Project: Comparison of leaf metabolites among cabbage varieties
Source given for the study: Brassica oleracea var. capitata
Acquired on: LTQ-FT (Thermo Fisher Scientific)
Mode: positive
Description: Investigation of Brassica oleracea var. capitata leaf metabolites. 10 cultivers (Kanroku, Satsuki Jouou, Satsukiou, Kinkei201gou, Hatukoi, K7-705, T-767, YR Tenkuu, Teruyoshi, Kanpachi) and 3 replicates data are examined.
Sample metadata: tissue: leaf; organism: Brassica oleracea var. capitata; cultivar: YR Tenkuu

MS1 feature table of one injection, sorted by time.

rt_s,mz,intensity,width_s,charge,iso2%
1626,269.810,1.2e4,22,-,-
1628,551.351,2.7e4,25,-,-
1628,381.027,4.5e3,25,-,-
1630,469.339,9.6e3,8,-,-
1632,195.087,1.1e4,36,-,-
1632,811.901,9.8e3,40,-,-
1635,381.035,3.1e4,21,-,-
1635,249.206,1.5e4,40,-,-
1635,308.000,1.5e4,27,-,-
1635,267.236,8.0e3,9,-,-
1638,324.207,7.7e3,14,-,-
1640,611.263,9.1e3,25,-,-
1640,378.017,7.7e3,40,-,-
1642,223.492,8.2e3,20,-,-
1642,376.021,6.6e3,11,-,-
1642,376.054,4.6e3,16,-,-
1644,391.284,1.5e4,27,-,-
1646,381.035,2.3e4,11,-,-
1646,379.043,8.5e3,10,-,-
1648,309.997,1.1e4,29,-,-
1648,378.048,7.0e3,13,-,-
1651,207.159,8.1e3,16,-,-
1653,811.439,7.2e3,20,-,-
1655,382.029,2.1e4,16,-,-
1657,380.036,1.4e4,20,-,-
1659,249.206,1.9e4,29,-,-
1659,1133.740,7.4e3,29,-,-
1659,469.339,7.2e3,27,-,-
1665,359.750,1.5e4,19,-,-
1665,269.812,1.0e4,21,-,-
1665,1102.736,6.6e3,52,-,-
1667,224.185,1.7e4,34,-,-
1667,379.044,8.1e3,16,-,-
1667,611.263,5.7e3,20,-,-
1669,540.604,1.2e4,31,-,-
1669,142.097,1.1e4,77,-,-
1669,1123.611,1.0e4,18,-,-
1669,726.325,9.9e3,77,-,-
1669,579.269,7.3e3,39,-,-
1671,541.280,2.6e4,21,-,-
1671,308.000,1.7e4,43,-,-
1671,539.624,1.4e4,21,-,-
1673,267.236,1.0e4,27,-,-
1673,843.452,9.2e3,77,-,-
1673,235.173,8.5e3,64,-,-
1673,811.876,8.4e3,23,-,-
1673,1124.599,8.2e3,95,-,-
1675,551.351,2.4e4,20,-,-
1675,143.118,9.4e3,23,-,-
1678,241.074,1.6e4,32,-,-
1678,1104.704,1.1e4,81,-,-
1680,811.401,2.2e4,21,-,-
1680,626.277,9.8e3,18,-,-
1680,726.345,7.2e3,16,-,-
1683,249.206,1.7e4,27,-,-
1683,1147.757,1.1e4,48,-,-
1685,551.852,1.7e4,155,-,-
1685,223.488,9.0e3,25,-,-
1687,541.280,2.0e4,27,-,-
1689,381.031,6.2e3,19,-,-
1689,376.021,5.6e3,37,-,-
1692,309.997,1.6e4,33,-,-
1692,811.439,7.3e3,43,-,-
1692,239.211,6.9e3,32,-,-
1694,812.417,1.7e4,27,-,-
1694,540.939,1.2e4,33,-,-
1694,540.927,1.0e4,36,-,-
1696,811.903,1.5e4,40,-,-
1696,143.117,1.0e4,13,-,-
1700,610.273,2.0e4,39,-,-
1702,470.341,7.4e3,23,-,-
1702,811.878,6.6e3,22,-,-
1702,391.283,6.0e3,16,-,-
1705,199.029,1.3e4,35,-,-
1705,195.087,8.3e3,56,-,-
1705,378.019,6.5e3,40,-,-
1707,142.097,1.0e4,10,-,-
1709,382.029,2.2e4,21,-,-
1709,1123.717,9.3e3,26,-,-
1709,1141.655,8.8e3,13,-,-
1709,1120.652,7.7e3,15,-,-
1711,224.185,1.7e4,25,-,-
1716,541.281,2.8e4,15,-,-
1716,223.492,9.6e3,33,-,-
1716,626.279,7.7e3,20,-,-
1716,376.019,5.4e3,13,-,-
1723,470.356,2.9e4,87,-,-
1723,249.206,1.8e4,8,-,-
1723,359.751,1.5e4,13,-,-
1723,380.038,1.4e4,31,-,-
1723,726.324,6.6e3,15,-,-
1723,540.622,6.1e3,17,-,-
1723,609.314,5.7e3,17,-,-
1725,1119.766,1.2e4,33,-,-
1725,223.486,8.0e3,19,-,-
1725,235.173,7.4e3,46,-,-
1727,551.853,2.1e4,51,-,-
1727,811.440,7.8e3,27,-,-
1729,199.029,1.2e4,40,-,-
1729,812.418,1.1e4,42,-,-
1732,195.087,1.2e4,42,-,-
1732,843.454,8.0e3,20,-,-
1732,377.046,7.0e3,25,-,-
1734,381.035,3.5e4,15,-,-
1734,1102.621,1.0e4,36,-,-
1734,469.347,8.6e3,57,-,-
1734,207.159,6.0e3,29,-,-
1738,811.919,3.7e4,255,-,-
1738,309.997,1.4e4,49,-,-
1738,579.269,7.3e3,17,-,-
1742,381.035,2.6e4,18,-,-
1745,382.029,2.3e4,45,-,-
1745,469.339,5.8e3,15,-,-
1747,249.206,1.6e4,32,-,-
1747,1124.600,9.4e3,98,-,-
1747,143.118,9.0e3,20,-,-
1751,470.356,2.9e4,34,-,-
1751,612.289,9.7e3,96,-,-
1754,810.453,1.2e4,40,-,-
1754,1118.764,9.9e3,37,-,-
1754,540.604,8.7e3,15,-,-
1754,223.487,8.2e3,20,-,-
1754,611.264,4.4e3,16,-,-
1756,540.623,5.5e3,25,-,-
1756,1123.747,5.4e3,15,-,-
1759,224.185,1.7e4,44,-,-
1761,308.000,2.3e4,15,-,-
1761,1101.735,1.1e4,63,-,-
1763,309.997,1.4e4,44,-,-
1765,541.281,2.4e4,46,-,-
1767,381.035,3.3e4,18,-,-
1767,811.900,8.3e3,15,-,-
1767,810.953,7.3e3,34,-,-
1769,308.000,1.3e4,9,-,-
1769,241.074,1.3e4,29,-,-
1769,609.235,9.3e3,27,-,-
1772,726.325,1.2e4,9,-,-
1776,249.206,1.8e4,42,-,-
1776,540.927,1.0e4,54,-,-
1778,611.276,8.7e3,36,-,-
1780,540.604,1.2e4,33,-,-
1780,195.087,8.8e3,23,-,-
1782,266.232,3.8e4,16,1,-
1782,381.035,3.0e4,42,-,-
1782,308.000,1.9e4,33,-,-
1782,224.185,1.6e4,29,-,-
1782,1104.704,1.1e4,42,-,-
1782,360.149,1.1e4,17,-,-
1786,223.491,1.1e4,46,-,-
1787,378.017,7.5e3,29,-,-
1790,495.113,1.3e4,18,-,-
1792,223.493,9.3e3,27,-,-
1792,376.020,5.4e3,17,-,-
1794,1124.753,6.4e3,36,-,-
1796,469.339,9.9e3,55,-,-
1796,1119.794,6.8e3,29,-,-
1799,241.074,1.4e4,17,-,-
1799,611.263,8.0e3,59,-,-
1803,239.212,8.7e3,89,-,-
1805,843.453,6.8e3,36,-,-
1807,818.412,1.9e4,147,-,-
1807,810.954,1.0e4,142,-,-
1807,1126.685,9.8e3,38,-,-
1807,811.438,9.4e3,80,-,-
1809,377.032,1.8e4,522,-,-
1809,309.997,1.7e4,11,-,-
1809,143.118,7.3e3,47,-,-
1812,493.117,1.8e4,11,-,-
1812,1104.705,8.9e3,25,-,-
1814,379.029,1.4e4,111,-,-
1814,236.186,8.6e3,22,-,-
1814,378.018,5.0e3,27,-,-
1816,434.202,2.4e4,8,-,-
1816,199.029,1.0e4,40,-,-
1816,195.088,7.3e3,21,-,-
1816,378.019,5.0e3,21,-,-
1818,541.281,2.7e4,40,-,-
1818,249.206,1.7e4,25,-,-
1818,241.074,1.3e4,15,-,-
1820,728.365,1.0e4,11,-,-
1820,1123.717,1.0e4,62,-,-
1823,381.035,3.2e4,13,-,-
1823,811.903,1.2e4,55,-,-
1825,224.185,1.9e4,51,-,-
1825,308.000,1.5e4,22,-,-
1825,143.118,7.1e3,24,-,-
1827,198.185,1.0e4,15,-,-
1827,381.025,5.5e3,17,-,-
1829,551.351,3.2e4,38,-,-
1829,1495.813,1.5e4,43,-,-
1829,249.206,1.5e4,8,-,-
1831,380.038,1.4e4,18,-,-
1831,142.097,1.1e4,24,-,-
1831,726.378,4.5e3,13,-,-
1834,1101.764,8.1e3,36,-,-
1835,308.000,1.4e4,9,-,-
1835,610.305,9.2e3,147,-,-
1835,376.020,6.5e3,35,-,-
1843,199.029,1.3e4,47,-,-
1845,198.185,8.3e3,15,-,-
1845,391.284,7.7e3,40,-,-
1847,1118.764,1.2e4,17,-,-
1847,376.022,5.7e3,22,-,-
1849,381.035,2.6e4,9,-,-
1849,224.185,1.5e4,20,-,-
1849,611.275,7.1e3,24,-,-
1852,249.206,1.4e4,23,-,-
1852,315.093,1.1e4,38,-,-
1854,308.000,1.8e4,40,-,-
1856,381.035,2.5e4,11,-,-
1856,1123.719,1.1e4,32,-,-
1856,1120.647,9.9e3,19,-,-
1858,1123.752,6.5e3,8,-,-
1860,495.113,1.8e4,66,-,-
1860,377.046,9.9e3,24,-,-
1860,266.227,8.7e3,61,-,-
1862,244.190,2.1e4,9,-,-
1862,382.029,2.0e4,11,-,-
1862,236.177,6.4e3,45,-,-
1865,469.339,8.8e3,46,-,-
1865,609.234,8.1e3,111,-,-
1865,360.150,7.0e3,13,-,-
1865,235.173,6.7e3,39,-,-
1867,249.206,1.9e4,15,-,-
1869,540.939,1.0e4,13,-,-
1873,834.908,1.2e4,15,-,-
1873,726.377,9.8e3,53,-,-
1873,143.118,9.8e3,25,-,-
1873,579.269,9.3e3,26,-,-
1875,381.035,2.9e4,15,-,-
1875,641.270,1.8e4,48,-,-
1875,1133.740,9.7e3,37,-,-
1875,195.087,7.5e3,57,-,-
1875,609.315,5.4e3,53,-,-
1878,541.281,3.1e4,42,-,-
1882,308.000,1.9e4,45,-,-
1884,810.436,2.1e4,53,-,-
1884,223.494,1.1e4,47,-,-
1886,610.273,2.6e4,64,-,-
1886,142.097,9.7e3,81,-,-
1889,612.289,1.2e4,71,-,-
1891,811.902,1.3e4,45,-,-
1891,241.074,1.0e4,72,-,-
1891,540.956,4.6e3,18,-,-
1893,309.997,1.9e4,62,-,-
1893,812.418,1.3e4,60,-,-
1893,315.093,1.2e4,47,-,-
1893,380.040,1.2e4,56,-,-
1893,726.345,9.7e3,20,-,-
1895,198.185,1.2e4,31,-,-
1895,199.029,9.7e3,21,-,-
1897,249.206,1.8e4,20,-,-
1899,381.035,3.2e4,35,-,-
1899,382.029,2.3e4,41,-,-
1899,1123.750,8.3e3,10,-,-
1901,1141.655,9.0e3,10,-,-
1901,1123.716,7.3e3,28,-,-
1905,611.263,6.2e3,22,-,-
1907,249.206,1.9e4,26,-,-
1907,1126.687,1.2e4,61,-,-
1907,609.315,6.9e3,16,-,-
1911,1118.764,1.1e4,37,-,-
1911,1102.740,9.4e3,12,-,-
1913,545.943,8.4e3,24,-,-
1913,239.211,8.3e3,14,-,-
1917,381.026,4.7e3,31,-,-
1921,541.281,2.4e4,61,-,-
1921,811.903,1.4e4,18,-,-
1921,142.097,1.0e4,37,-,-
1921,469.339,9.6e3,59,-,-
1921,1101.766,8.7e3,66,-,-
1921,579.269,6.3e3,22,-,-
1923,224.185,1.6e4,43,-,-
1927,381.035,3.1e4,22,-,-
1927,495.113,1.8e4,67,-,-
1927,198.185,1.0e4,12,-,-
1927,378.016,7.7e3,26,-,-
1929,551.852,1.9e4,16,-,-
1929,493.116,1.9e4,49,-,-
1929,235.173,9.6e3,39,-,-
1931,249.205,1.4e4,20,-,-
1931,308.000,1.1e4,14,-,-
1933,1119.765,1.0e4,70,-,-
1933,199.029,8.5e3,12,-,-
1933,540.956,5.2e3,20,-,-
1937,812.422,9.7e3,16,-,-
1937,612.289,9.5e3,26,-,-
1937,726.377,8.4e3,16,-,-
1939,1102.622,1.2e4,22,-,-
1943,235.185,6.9e3,24,-,-
1948,381.035,3.3e4,47,-,-
1948,382.029,2.5e4,20,-,-
1950,308.000,1.5e4,14,-,-
1950,693.447,1.0e4,20,-,-
1952,249.206,2.0e4,31,-,-
1952,1119.648,1.7e4,53,-,-
1952,380.036,1.4e4,22,-,-
1952,1125.600,6.0e3,10,-,-
1956,818.397,8.1e3,16,-,-
1958,267.236,1.2e4,22,-,-
1958,239.212,7.1e3,14,-,-
1962,308.000,1.5e4,22,-,-
1964,376.019,8.9e3,8,-,-
1966,224.185,1.4e4,20,-,-
1968,382.029,2.1e4,12,-,-
1968,1104.704,9.9e3,59,-,-
1970,834.407,1.4e4,45,-,-
1970,726.345,1.1e4,31,-,-
1972,610.210,1.4e4,57,-,-
1972,1133.742,1.3e4,39,-,-
1972,726.376,1.1e4,45,-,-
1974,541.281,3.3e4,28,-,-
1974,493.116,1.9e4,16,-,-
1976,198.185,1.3e4,18,-,-
1976,1101.735,1.0e4,16,-,-
1976,811.878,5.7e3,14,-,-
1978,223.498,9.5e3,41,-,-
1978,608.267,8.9e3,25,-,-
1980,142.097,9.2e3,33,-,-
1980,143.117,6.3e3,8,-,-
1982,308.000,1.6e4,14,-,-
1982,693.448,1.2e4,27,-,-
1984,810.937,1.4e4,59,-,-
1984,1146.752,1.1e4,47,-,-
1984,1126.688,9.6e3,12,-,-
1984,1124.721,9.1e3,14,-,-
1984,376.021,5.4e3,16,-,-
1986,610.273,2.4e4,51,-,-
1986,811.901,1.2e4,45,-,-
1986,540.956,6.8e3,27,-,-
1988,1101.764,6.4e3,14,-,-
1990,308.000,1.4e4,18,-,-
1990,843.453,1.3e4,31,-,-
1990,378.017,5.2e3,41,-,-
1992,541.281,3.0e4,51,-,-
1992,380.037,1.5e4,29,-,-
1992,223.504,8.8e3,18,-,-
1994,381.035,3.1e4,35,-,-
1994,425.266,1.8e4,37,-,-
1994,540.604,1.0e4,22,-,-
1994,389.111,6.0e3,8,-,-
1994,235.185,5.9e3,16,-,-
1996,495.114,1.8e4,59,-,-
1996,811.878,1.0e4,16,-,-
1996,1123.719,9.9e3,76,-,-
1999,224.185,1.7e4,12,-,-
2003,727.329,7.5e3,39,-,-
2005,1102.737,6.3e3,18,-,-
2007,1495.806,1.7e4,167,-,-
2007,727.348,9.8e3,27,-,-
2009,726.325,1.6e4,233,-,-
2011,608.267,1.1e4,27,-,-
2011,728.366,9.7e3,23,-,-
2011,198.185,8.6e3,12,-,-
2013,308.000,1.6e4,23,-,-
2013,223.504,9.4e3,14,-,-
2015,726.345,1.1e4,23,-,-
2015,1119.765,7.5e3,55,-,-
2015,612.289,7.0e3,17,-,-
2015,352.259,6.4e3,21,-,-
2017,1146.753,1.1e4,29,-,-
2017,379.044,8.4e3,31,-,-
2019,249.206,1.6e4,23,-,-
2019,1141.657,1.2e4,89,-,-
2021,315.093,1.6e4,30,-,-
2021,199.029,9.3e3,18,-,-
2023,381.035,2.7e4,10,-,-
2023,241.074,1.3e4,49,-,-
2023,425.266,1.1e4,22,-,-
2023,382.024,7.2e3,20,-,-
2025,609.235,6.8e3,32,-,-
2027,811.901,1.8e4,20,-,-
2027,198.185,1.2e4,24,-,-
2027,1123.747,8.4e3,18,-,-
2029,495.113,2.1e4,75,-,-
2029,1123.719,1.1e4,20,-,-
2031,230.247,1.6e4,12,-,-
2031,1104.702,1.2e4,22,-,-
2031,142.097,8.2e3,32,-,-
2033,380.022,2.5e4,758,-,-
2033,812.418,1.2e4,53,-,-
2035,464.421,2.4e4,10,-,-
2035,230.244,1.3e4,8,-,-
2035,376.021,7.4e3,45,-,-
2037,381.035,3.0e4,12,-,-
2037,249.206,1.6e4,16,-,-
2037,810.954,1.1e4,28,-,-
2037,377.046,1.0e4,14,-,-
2037,811.439,9.6e3,65,-,-
2039,540.928,1.0e4,83,-,-
2043,727.349,9.6e3,16,-,-
2045,224.185,1.3e4,20,-,-
2045,376.021,6.3e3,31,-,-
2047,309.997,1.6e4,28,-,-
2047,726.377,6.7e3,24,-,-
2049,493.117,1.9e4,38,-,-
2051,315.092,1.5e4,29,-,-
2053,610.295,1.6e4,16,-,-
2053,241.074,1.3e4,20,-,-
2053,613.211,7.0e3,16,-,-
